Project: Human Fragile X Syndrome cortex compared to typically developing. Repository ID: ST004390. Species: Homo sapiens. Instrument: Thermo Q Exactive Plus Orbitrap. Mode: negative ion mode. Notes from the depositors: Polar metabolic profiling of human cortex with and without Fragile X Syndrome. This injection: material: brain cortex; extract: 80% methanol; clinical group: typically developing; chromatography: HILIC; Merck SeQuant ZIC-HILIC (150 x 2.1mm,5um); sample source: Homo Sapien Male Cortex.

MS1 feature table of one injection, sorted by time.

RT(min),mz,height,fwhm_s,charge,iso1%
11.16,371.975,5.8e4,13,-,-
11.18,79.956,1.5e5,10,-,-
11.18,216.918,9.9e4,20,-,-
11.18,176.932,7.5e4,20,-,-
11.18,97.958,5.9e4,18,-,-
11.18,330.893,4.6e4,16,1,22
11.18,152.917,4.2e4,18,-,-
11.18,196.923,3.0e4,12,-,-
11.18,336.868,3.4e4,19,-,-
11.20,194.927,3.6e5,10,-,-
11.20,173.008,2.3e5,19,-,-
11.20,372.971,2.1e5,16,1,18
11.20,252.915,2.1e5,15,-,-
11.20,129.018,1.9e5,20,-,-
11.20,123.044,1.8e5,105,-,-
11.20,194.936,6.7e4,15,-,-
11.20,98.963,6.2e4,15,-,-
11.20,218.905,5.6e4,15,-,-
11.20,293.997,5.5e4,16,-,-
11.20,89.026,4.7e4,4,-,-
11.20,134.915,4.6e4,18,-,-
11.20,175.936,3.4e4,16,-,-
11.21,625.187,2.2e5,18,1,22
11.21,450.949,3.4e4,15,-,-
11.21,254.904,3.1e4,15,-,-
11.23,121.028,3.1e5,6,-,-
11.23,232.883,5.0e4,12,-,-
11.23,336.858,3.9e4,12,-,-
11.25,107.035,1.8e5,7,-,-
11.25,129.091,1.8e5,367,-,-
11.25,79.956,1.6e5,9,-,-
11.25,132.056,1.1e5,9,-,-
11.25,175.024,9.5e4,19,-,-
11.25,145.061,8.8e4,6,-,-
11.25,91.029,6.5e4,7,-,-
11.25,96.955,4.8e4,6,-,-
11.25,188.056,4.5e4,6,-,-
11.25,114.018,4.0e4,4,-,-
11.25,150.066,3.9e4,9,-,-
11.25,216.897,3.2e4,16,-,-
11.28,158.934,7.4e4,15,-,-
11.30,139.973,3.0e4,15,-,-
11.33,114.055,2.2e5,29,-,-
11.33,187.024,8.1e4,16,-,-
11.33,605.074,5.3e4,17,-,-
11.33,462.068,3.1e4,16,1,17
11.35,90.970,1.5e5,113,-,-
11.35,80.964,6.6e4,15,-,-
11.37,259.013,6.6e4,41,1,6
11.37,432.126,4.0e4,13,1,34
11.40,604.071,2.8e5,17,-,-
11.40,301.532,4.0e4,14,-,-
11.40,626.054,3.2e4,15,1,31
11.42,230.530,3.3e4,12,-,-
11.42,194.905,3.2e4,85,-,-
11.47,216.135,6.7e4,19,-,-
11.52,216.981,3.8e4,20,-,-
11.54,157.051,8.5e4,12,-,-
11.54,107.024,5.5e4,9,-,-
11.54,126.091,2.9e4,35,-,-
11.57,125.035,3.8e4,7,-,-
11.57,146.071,3.4e4,9,-,-
11.57,124.006,2.9e4,54,-,-
11.59,109.040,2.3e5,12,-,-
11.59,132.056,2.0e5,9,-,-
11.59,145.051,1.5e5,9,-,-
11.59,83.024,1.2e5,12,-,-
11.59,121.051,1.1e5,7,-,-
11.59,136.051,1.1e5,7,-,-
11.59,91.029,1.0e5,19,-,-
11.59,285.155,1.0e5,13,1,11
11.59,134.035,9.7e4,9,-,-
11.59,122.035,9.7e4,10,-,-
11.59,163.062,9.3e4,10,-,-
11.59,148.051,8.7e4,10,-,-
11.59,105.045,7.9e4,10,-,-
11.59,130.040,7.8e4,20,-,-
11.59,92.024,7.5e4,12,-,-
11.59,120.056,7.5e4,20,-,-
11.59,133.051,7.3e4,9,-,-
11.59,118.040,7.2e4,10,-,-
11.59,305.048,6.6e4,19,-,-
11.59,147.067,6.5e4,7,-,-
11.59,124.051,5.6e4,6,-,-
11.59,150.066,5.5e4,20,-,-
11.59,82.040,5.1e4,23,-,-
11.59,189.077,4.9e4,9,-,-
11.59,110.035,4.8e4,10,-,-
11.59,149.046,4.6e4,9,-,-
11.59,94.029,4.3e4,13,-,-
11.59,93.008,4.2e4,9,-,-
11.59,144.056,4.2e4,12,-,-
11.59,162.066,3.9e4,19,-,-
11.59,95.024,3.8e4,20,-,-
11.59,229.065,3.5e4,12,-,-
11.59,202.073,3.4e4,9,-,-
11.59,86.023,2.9e4,35,-,-
11.62,306.077,1.7e5,36,-,-
11.62,422.088,7.5e4,19,-,-
11.62,175.062,4.8e4,10,-,-
11.62,251.042,4.6e4,16,-,-
11.62,189.072,3.7e4,17,-,-
11.62,220.178,3.6e4,9,-,-
11.62,186.114,3.1e4,131,-,-
11.64,114.055,2.2e5,19,-,-
11.64,113.023,3.0e4,10,-,-
11.64,201.113,3.0e4,48,-,-
11.67,121.028,2.8e5,16,-,-
11.69,188.939,5.9e4,64,-,-
11.69,104.034,3.1e4,38,-,-
11.71,158.943,5.9e4,66,-,-
11.76,162.959,5.8e4,28,-,-
11.79,404.132,1.1e5,19,-,-
11.79,96.976,9.8e4,135,-,-
11.79,133.051,4.7e4,7,-,-
11.79,154.965,3.8e4,18,-,-
11.79,124.051,3.8e4,7,-,-
11.81,74.992,1.8e5,51,-,-
11.81,228.932,4.9e4,54,-,-
11.81,139.006,3.1e4,41,-,-
11.86,129.091,1.7e5,50,-,-
11.86,96.959,1.4e5,44,-,-
11.86,140.965,1.1e5,88,1,12
11.86,224.916,4.5e4,63,-,-
11.86,192.919,3.3e4,66,-,-
11.88,121.028,2.7e5,13,-,-
11.88,89.020,3.7e4,16,-,-
11.88,390.116,3.6e4,19,1,25
11.91,114.055,1.8e5,10,-,-
11.91,121.051,5.2e4,6,-,-
11.91,196.928,4.8e4,66,-,-
11.91,186.078,3.5e4,7,-,-
11.93,115.075,2.8e5,177,-,-
11.93,107.035,2.0e5,4,-,-
11.93,74.992,1.9e5,9,-,-
11.93,198.923,4.9e4,60,-,-
11.93,118.040,3.9e4,7,-,-
11.93,110.035,3.2e4,10,-,-
11.96,159.113,1.0e5,22,-,-
11.96,175.024,3.2e4,61,-,-
11.98,237.007,2.5e5,15,-,-
11.98,173.008,5.9e4,19,-,-
12.01,143.107,2.7e5,15,-,-
12.01,129.018,2.1e5,18,-,-
12.01,85.028,1.6e5,19,-,-
12.01,204.033,8.7e4,22,-,-
12.01,248.024,8.3e4,22,-,-
12.01,579.028,4.5e4,16,1,20
12.01,126.055,4.4e4,55,-,-
12.03,132.983,5.6e4,64,-,-
12.03,222.915,3.4e4,44,-,-
12.06,208.934,8.5e4,67,-,-
12.06,210.931,4.1e4,47,-,-
12.06,172.976,3.8e4,54,-,-
12.06,521.984,7.7e4,20,1,14
12.08,121.028,2.6e5,6,-,-
12.08,176.941,9.2e4,67,-,-
12.08,543.952,3.4e4,20,1,34
12.10,162.960,7.9e4,38,-,-
12.13,107.035,2.8e5,9,-,-
12.13,109.040,2.0e5,7,-,-
12.13,74.992,1.9e5,108,-,-
12.13,145.051,1.4e5,7,-,-
12.13,148.051,9.2e4,7,-,-
12.13,157.051,8.1e4,6,-,-
12.13,131.034,7.7e4,16,-,-
12.13,118.040,7.7e4,6,-,-
12.13,136.051,7.6e4,7,-,-
12.13,134.035,6.9e4,7,-,-
12.13,133.051,6.3e4,7,-,-
12.13,92.024,5.7e4,10,-,-
12.13,150.066,4.9e4,9,-,-
12.13,162.066,4.7e4,7,-,-
12.13,175.062,4.4e4,7,-,-
12.13,124.051,3.7e4,13,-,-
12.13,189.077,3.4e4,6,-,-
12.13,172.062,3.1e4,6,-,-
12.13,93.008,3.1e4,6,-,-
12.13,120.011,3.0e4,42,-,-
12.15,94.992,8.4e4,64,-,-
12.15,121.051,5.2e4,6,-,-
12.15,286.912,3.8e4,46,-,-
12.18,122.035,7.6e4,7,-,-
12.18,105.045,5.3e4,10,-,-
12.18,148.961,3.5e4,73,-,-
12.20,194.939,6.3e4,67,-,-
12.23,180.957,1.1e5,61,-,-
12.23,162.957,3.0e4,7,-,-
12.25,121.028,2.9e5,10,-,-
12.25,485.200,5.7e4,18,1,30
12.25,204.913,4.5e4,64,-,-
12.25,156.894,3.1e4,52,-,-
12.27,132.867,4.9e4,20,-,-
12.27,89.020,4.3e4,22,-,-
12.27,313.931,3.9e4,42,1,9
12.27,238.949,3.1e4,41,-,-
12.30,240.871,3.1e5,34,-,-
12.30,318.849,7.4e4,42,-,-
12.30,246.930,6.1e4,39,-,-
12.30,160.892,4.1e4,38,-,-
12.32,128.034,1.9e5,7,1,6
12.32,122.966,7.0e4,79,-,-
12.32,134.960,6.4e4,69,-,-
12.32,134.864,3.9e4,10,-,-
12.33,239.871,1.1e5,33,-,-
12.35,238.870,2.1e5,35,-,-
12.35,234.872,1.9e5,33,-,-
12.35,236.870,1.2e5,31,-,-
12.35,235.953,3.6e4,47,-,-
12.35,75.993,3.4e4,102,-,-
12.35,159.893,3.3e4,41,-,-
12.37,237.871,2.0e5,34,-,-
12.37,242.873,1.2e5,34,-,-
12.37,317.849,4.3e4,32,-,-
12.37,411.090,3.2e4,108,-,-
12.40,316.848,6.8e4,34,-,-
12.40,315.849,5.7e4,41,-,-
12.40,312.850,5.3e4,38,-,-
12.40,162.893,4.9e4,41,-,-
12.40,320.851,3.4e4,34,-,-
12.42,114.055,2.2e5,19,-,-
12.44,189.003,5.2e4,15,-,-
12.44,133.051,4.2e4,6,-,-
12.44,314.848,4.2e4,36,-,-
12.45,287.039,4.1e4,34,-,-
12.47,110.024,1.0e5,10,-,-
12.47,89.026,3.5e4,13,-,-
12.47,265.045,3.6e4,33,-,-
12.47,283.074,3.3e4,31,-,-
12.49,174.961,3.5e4,25,-,-
12.49,404.117,3.1e4,18,-,-
12.52,121.028,2.9e5,6,-,-
12.54,128.034,2.9e5,29,-,-
12.54,96.976,9.9e4,54,-,-
12.54,147.101,4.7e4,23,-,-
12.54,145.090,4.5e4,9,-,-
12.54,221.154,3.9e4,38,-,-
12.54,332.186,3.1e4,21,-,-
12.55,230.151,3.1e5,23,1,14
12.57,265.057,1.6e5,27,1,7
12.57,236.105,3.5e4,82,-,-
12.57,411.151,3.5e4,23,-,-
12.57,343.035,3.2e4,27,-,-
12.59,143.107,2.8e5,47,-,-
12.59,216.051,1.2e5,17,-,-
12.59,111.008,8.2e4,17,-,-
12.59,185.077,7.5e4,30,-,-
12.59,145.103,7.3e4,17,-,-
12.59,163.048,4.4e4,28,-,-
12.59,433.145,3.2e4,19,-,-
12.59,162.066,3.1e4,7,-,-
12.59,440.009,3.6e4,19,-,-
12.61,110.024,2.8e5,13,1,5
12.61,238.128,6.4e4,29,-,-
12.61,196.061,5.9e4,16,-,-
12.61,336.899,3.8e4,36,-,-
12.61,663.116,3.6e4,10,-,-
12.62,364.027,1.0e5,20,-,-
12.62,483.987,3.3e4,20,-,-
12.64,284.041,8.3e4,13,1,15
12.64,172.061,5.9e4,14,-,-
12.64,488.138,5.9e4,16,1,35
12.64,440.022,4.3e4,16,-,-
12.64,173.008,3.4e4,14,-,-
12.64,358.019,6.0e4,16,1,22
12.64,462.005,5.5e4,16,-,-
12.64,461.991,4.8e4,13,-,-
12.66,129.091,1.8e5,26,-,-
12.66,203.088,1.5e5,30,-,-
12.66,159.527,7.5e4,13,-,-
12.66,219.066,5.9e4,26,-,-
12.66,510.118,5.7e4,16,1,37
12.66,353.179,5.5e4,17,1,12
12.66,342.033,3.8e4,23,-,-
12.67,397.041,3.2e4,27,1,16
12.69,107.035,3.0e5,6,-,-
12.69,132.056,2.0e5,6,-,-
12.69,185.090,1.7e5,26,-,-
12.69,131.035,1.0e5,6,-,-
12.69,120.056,9.9e4,7,-,-
12.69,130.040,9.7e4,6,-,-
12.69,157.051,9.6e4,6,-,-
12.69,118.040,9.2e4,6,-,-
12.69,91.029,8.4e4,12,-,-
12.69,171.067,8.4e4,13,-,-
12.69,148.051,8.3e4,12,-,-
12.69,163.062,8.1e4,6,-,-
12.69,136.051,7.8e4,6,-,-
12.69,371.177,6.1e4,22,1,25
12.69,105.045,5.6e4,6,-,-
12.69,186.078,4.6e4,12,-,-
12.69,386.009,3.0e4,23,-,-
12.71,331.184,1.2e5,20,-,-
12.71,122.035,9.1e4,4,-,-
12.71,146.094,8.9e4,19,-,-
12.71,132.029,5.1e4,28,-,-
12.71,457.021,3.8e4,19,-,-
12.71,202.943,3.6e4,30,-,-
12.71,294.179,3.4e4,75,-,-
12.73,121.028,2.8e5,32,-,-
12.73,209.009,8.4e4,25,-,-
12.73,291.056,4.5e4,30,-,-
12.76,129.091,1.7e5,13,-,-
12.76,251.063,4.6e4,27,-,-
12.76,379.031,4.1e4,23,-,-
12.76,166.065,3.7e4,150,-,-
12.76,135.030,3.3e4,17,-,-
12.76,411.169,3.1e4,26,-,-
12.78,133.991,3.2e4,87,-,-
12.81,132.056,1.9e5,10,-,-
12.81,121.040,1.5e5,83,-,-
12.81,122.035,1.0e5,9,-,-
12.81,243.081,9.4e4,31,-,-
12.81,314.190,6.1e4,30,-,-
12.81,186.078,5.5e4,10,-,-
12.81,137.035,5.5e4,12,-,-
12.81,124.051,5.3e4,7,-,-
12.81,82.040,5.2e4,13,-,-
12.81,189.078,4.6e4,9,-,-
12.81,162.959,4.2e4,9,-,-
12.81,201.077,3.6e4,19,-,-
12.81,125.035,3.4e4,10,-,-
12.81,202.073,3.0e4,9,-,-
12.83,107.035,3.3e5,12,-,-
12.83,145.051,1.6e5,6,-,-
12.83,91.029,9.0e4,12,-,-
12.83,157.051,8.0e4,9,-,-
12.83,108.019,7.6e4,33,-,-
12.83,110.035,4.8e4,10,-,-
12.83,93.008,4.1e4,12,-,-
12.83,173.046,3.6e4,6,-,-
12.83,119.024,3.2e4,7,-,-
12.86,204.913,3.8e4,19,-,-
12.88,188.939,4.8e4,19,-,-
12.90,228.932,3.4e4,13,-,-
12.95,180.957,6.8e4,20,-,-
12.95,158.943,3.7e4,19,-,-
12.95,89.020,3.1e4,6,-,-
12.98,140.965,7.9e4,19,-,-
12.98,153.066,5.1e4,23,-,-
13.03,109.040,3.2e5,6,-,-
13.03,145.051,2.3e5,6,-,-
13.03,83.024,2.2e5,6,-,-
13.03,128.034,2.2e5,15,-,-
13.03,122.035,1.8e5,6,-,-
13.03,148.051,1.5e5,6,-,-
13.03,131.035,1.4e5,6,-,-
13.03,134.035,1.4e5,6,-,-
13.03,136.051,1.2e5,6,-,-
13.03,92.024,1.2e5,6,-,-
13.03,121.051,1.1e5,9,-,-
13.03,163.062,1.0e5,17,-,-
13.03,175.062,9.4e4,6,-,-
13.03,133.051,9.4e4,7,-,-
13.03,162.066,7.4e4,6,-,-
13.03,150.066,7.2e4,7,-,-
13.03,107.024,7.2e4,6,-,-
13.03,147.067,6.9e4,7,-,-
13.03,124.051,6.9e4,6,-,-
13.03,95.024,6.3e4,6,-,-
13.03,187.062,4.6e4,7,-,-
13.03,177.077,4.3e4,6,-,-
13.03,202.073,4.1e4,6,-,-
13.03,148.043,4.0e4,147,-,-
13.03,99.019,3.5e4,17,-,-
13.03,114.018,3.5e4,7,-,-
13.03,151.050,3.4e4,16,-,-
13.03,86.023,3.3e4,42,-,-
13.03,148.961,3.3e4,16,-,-
13.05,341.192,1.0e5,19,1,15
13.07,173.095,4.1e4,14,-,-
13.10,132.085,1.2e5,9,-,-
13.15,235.079,1.6e5,35,-,-
13.15,173.095,6.3e4,12,-,-
13.15,89.020,3.4e4,16,-,-
13.17,115.075,3.0e5,213,-,-
13.17,143.107,2.6e5,23,-,-
13.17,118.050,4.7e4,25,-,-
13.17,196.089,4.6e4,30,-,-
13.17,133.086,3.6e4,30,-,-
13.17,131.070,3.1e4,187,-,-
13.17,485.027,3.0e4,23,-,-
13.19,122.035,8.4e4,6,-,-
13.19,131.035,6.9e4,6,-,-
13.19,391.168,6.6e4,23,-,-
13.19,157.051,6.2e4,6,-,-
13.19,186.078,4.0e4,6,-,-
13.19,489.159,3.5e4,22,-,-
13.19,160.051,3.2e4,6,-,-
13.20,543.296,5.7e4,17,-,-
13.22,156.077,3.4e5,23,-,-
13.22,114.055,2.1e5,55,-,-
13.22,293.063,1.6e5,28,-,-
13.22,121.040,1.3e5,13,-,-
13.22,391.180,1.2e5,23,-,-
13.22,229.062,8.1e4,28,-,-
13.22,118.040,7.6e4,7,-,-
13.22,105.045,6.5e4,19,-,-
13.22,147.067,6.0e4,6,-,-
13.22,81.045,5.1e4,30,-,-
